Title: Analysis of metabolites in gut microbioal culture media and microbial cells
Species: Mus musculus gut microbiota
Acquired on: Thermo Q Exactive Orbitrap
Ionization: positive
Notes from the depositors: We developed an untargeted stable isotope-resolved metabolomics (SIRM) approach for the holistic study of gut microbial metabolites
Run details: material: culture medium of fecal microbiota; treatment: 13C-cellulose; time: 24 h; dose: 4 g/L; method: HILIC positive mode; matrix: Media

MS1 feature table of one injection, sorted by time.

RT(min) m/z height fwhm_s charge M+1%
4.10 247.107 2.7e6 20 1 18
4.10 229.118 2.3e6 26 - -
4.10 181.063 1.7e6 9 - -
4.10 134.117 7.5e5 10 - -
4.10 280.129 6.6e5 16 - -
4.10 256.084 6.0e5 10 - -
4.10 170.092 5.8e5 13 - -
4.10 164.037 5.5e5 13 - -
4.10 356.192 5.2e5 19 - -
4.10 386.202 5.0e5 21 - -
4.10 252.098 4.8e5 9 - -
4.12 301.129 4.2e6 10 1 16
4.12 113.035 3.1e6 9 - -
4.12 228.170 3.0e6 11 1 14
4.12 224.091 2.5e6 16 - -
4.12 550.261 2.0e6 21 1 24
4.12 213.065 1.3e6 16 - -
4.12 376.186 1.2e6 21 - -
4.12 251.102 8.6e5 14 - -
4.12 165.068 8.2e5 13 - -
4.12 551.292 7.4e5 23 1 55
4.12 250.093 7.1e5 14 - -
4.12 568.308 6.5e5 29 - -
4.12 290.051 6.1e5 17 - -
4.12 338.181 5.5e5 11 - -
4.12 178.086 5.4e5 14 - -
4.15 136.076 1.1e6 17 - -
4.15 192.088 5.9e5 9 - -
4.15 355.185 4.7e5 14 - -
4.15 253.100 4.4e5 13 - -
4.17 278.113 2.6e6 11 1 17
4.17 152.034 2.1e6 11 - -
4.17 169.061 1.8e6 16 - -
4.17 343.160 1.1e6 20 - -
4.17 180.088 4.9e5 11 - -
4.20 203.102 1.9e6 14 - -
4.20 358.196 1.5e6 31 - -
4.20 151.086 9.9e5 10 - -
4.20 186.123 9.5e5 19 - -
4.20 299.123 6.3e5 11 - -
